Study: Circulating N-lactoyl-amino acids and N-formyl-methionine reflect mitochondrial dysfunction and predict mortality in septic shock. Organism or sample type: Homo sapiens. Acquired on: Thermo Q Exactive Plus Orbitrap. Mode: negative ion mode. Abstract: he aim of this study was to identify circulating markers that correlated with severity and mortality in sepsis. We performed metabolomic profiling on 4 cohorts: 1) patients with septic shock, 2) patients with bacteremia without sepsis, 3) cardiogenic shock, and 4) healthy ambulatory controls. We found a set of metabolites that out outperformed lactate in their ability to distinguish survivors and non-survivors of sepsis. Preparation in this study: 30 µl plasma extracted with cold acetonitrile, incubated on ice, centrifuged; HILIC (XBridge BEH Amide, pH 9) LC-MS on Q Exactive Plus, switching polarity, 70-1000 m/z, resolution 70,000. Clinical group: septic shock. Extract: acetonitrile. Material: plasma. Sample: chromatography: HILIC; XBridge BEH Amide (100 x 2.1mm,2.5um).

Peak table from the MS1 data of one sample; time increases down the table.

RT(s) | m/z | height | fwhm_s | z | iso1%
205 | 282.052 | 4.9e4 | 7 | - | -
205 | 341.064 | 3.3e4 | 9 | - | -
205 | 296.100 | 3.3e4 | 15 | - | -
207 | 157.037 | 8.1e5 | 9 | 1 | 5
207 | 185.022 | 4.5e5 | 11 | - | -
207 | 162.042 | 9.7e4 | 14 | - | -
207 | 114.031 | 8.0e4 | 9 | - | -
207 | 337.168 | 7.0e4 | 7 | - | -
207 | 232.925 | 4.7e4 | 20 | - | -
207 | 97.005 | 4.3e4 | 9 | - | -
207 | 288.996 | 3.2e4 | 7 | - | -
208 | 305.055 | 6.0e5 | 10 | 1 | 10
208 | 151.040 | 3.6e5 | 29 | 1 | 10
208 | 248.024 | 3.1e5 | 11 | 1 | 9
208 | 257.078 | 1.3e5 | 10 | - | -
208 | 137.036 | 9.2e4 | 14 | - | -
208 | 193.013 | 6.0e4 | 9 | - | -
208 | 295.052 | 5.9e4 | 9 | - | -
209 | 293.055 | 1.5e5 | 10 | - | -
209 | 107.050 | 1.3e5 | 30 | - | -
209 | 301.121 | 1.0e5 | 8 | - | -
210 | 200.951 | 6.8e4 | 34 | - | -
210 | 480.305 | 3.9e4 | 5 | - | -
212 | 619.289 | 7.1e5 | 5 | 1 | 29
212 | 599.322 | 1.1e5 | 5 | - | -
212 | 125.900 | 5.7e4 | 9 | - | -
213 | 215.015 | 3.3e5 | 9 | 1 | 7
213 | 597.306 | 1.6e5 | 5 | - | -
213 | 300.113 | 8.0e4 | 6 | - | -
213 | 411.108 | 7.5e4 | 10 | - | -
213 | 99.926 | 7.5e4 | 23 | - | -
213 | 356.916 | 4.0e4 | 22 | - | -
213 | 413.105 | 3.1e4 | 5 | - | -
214 | 595.289 | 4.8e5 | 5 | 1 | 31
214 | 368.117 | 1.2e5 | 5 | - | -
214 | 344.157 | 1.0e5 | 21 | - | -
214 | 519.261 | 9.0e4 | 5 | - | -
214 | 332.077 | 8.3e4 | 10 | - | -
214 | 529.193 | 6.6e4 | 7 | - | -
214 | 278.055 | 4.0e4 | 5 | - | -
215 | 517.244 | 2.9e5 | 5 | 1 | 32
215 | 239.040 | 4.5e4 | 6 | - | -
217 | 198.954 | 9.3e5 | 26 | - | -
217 | 262.620 | 8.0e5 | 6 | 2 | 31
217 | 243.135 | 2.9e5 | 10 | - | -
217 | 526.248 | 2.6e5 | 7 | 1 | 29
217 | 180.053 | 2.0e5 | 9 | - | -
217 | 156.067 | 1.1e5 | 21 | - | -
217 | 479.171 | 5.8e4 | 6 | - | -
217 | 303.082 | 5.3e4 | 7 | - | -
217 | 226.049 | 5.2e4 | 9 | - | -
218 | 252.088 | 5.0e5 | 6 | 1 | 9
218 | 351.183 | 3.5e5 | 5 | - | -
218 | 264.626 | 3.0e5 | 5 | 2 | 36
218 | 197.958 | 2.2e5 | 30 | - | -
218 | 350.088 | 1.4e5 | 5 | - | -
218 | 356.175 | 1.2e5 | 7 | 2 | 45
218 | 550.246 | 1.2e5 | 6 | - | -
218 | 199.954 | 1.2e5 | 28 | - | -
218 | 218.990 | 8.1e4 | 9 | - | -
218 | 651.376 | 7.8e4 | 4 | - | -
218 | 293.066 | 7.5e4 | 7 | - | -
218 | 217.062 | 6.4e4 | 6 | - | -
218 | 317.668 | 3.9e4 | 6 | - | -
218 | 838.671 | 3.9e4 | 20 | - | -
218 | 335.102 | 3.7e4 | 5 | - | -
218 | 241.218 | 3.5e4 | 15 | - | -
219 | 167.035 | 1.7e5 | 12 | - | -
219 | 365.181 | 6.6e4 | 9 | - | -
219 | 244.041 | 5.3e4 | 6 | - | -
219 | 323.668 | 5.0e4 | 6 | - | -
219 | 330.481 | 4.6e4 | 12 | - | -
219 | 783.006 | 4.5e4 | 12 | - | -
219 | 354.986 | 4.2e4 | 11 | - | -
219 | 302.928 | 4.0e4 | 17 | - | -
219 | 355.984 | 3.4e4 | 14 | - | -
220 | 70.946 | 8.5e5 | 25 | - | -
220 | 299.080 | 8.0e5 | 6 | 1 | 14
220 | 293.115 | 5.2e5 | 5 | - | -
220 | 287.078 | 3.1e5 | 6 | - | -
220 | 195.976 | 2.9e5 | 22 | - | -
220 | 264.101 | 2.2e5 | 6 | - | -
220 | 193.979 | 2.0e5 | 23 | - | -
220 | 168.030 | 1.8e5 | 5 | - | -
220 | 197.973 | 1.4e5 | 25 | - | -
220 | 611.380 | 1.3e5 | 13 | - | -
220 | 363.166 | 9.1e4 | 4 | - | -
220 | 108.920 | 8.3e4 | 19 | - | -
220 | 106.923 | 8.1e4 | 26 | - | -
220 | 91.967 | 7.2e4 | 14 | - | -
220 | 335.135 | 6.7e4 | 7 | - | -
220 | 328.484 | 6.5e4 | 12 | - | -
220 | 836.009 | 6.1e4 | 12 | 1 | 60
220 | 138.056 | 5.6e4 | 11 | - | -
220 | 343.149 | 4.1e4 | 5 | - | -
221 | 72.943 | 9.6e5 | 23 | - | -
221 | 128.035 | 8.5e5 | 10 | - | -
221 | 131.035 | 6.1e5 | 11 | - | -
221 | 142.973 | 5.3e5 | 27 | - | -
221 | 196.029 | 5.2e5 | 6 | - | -
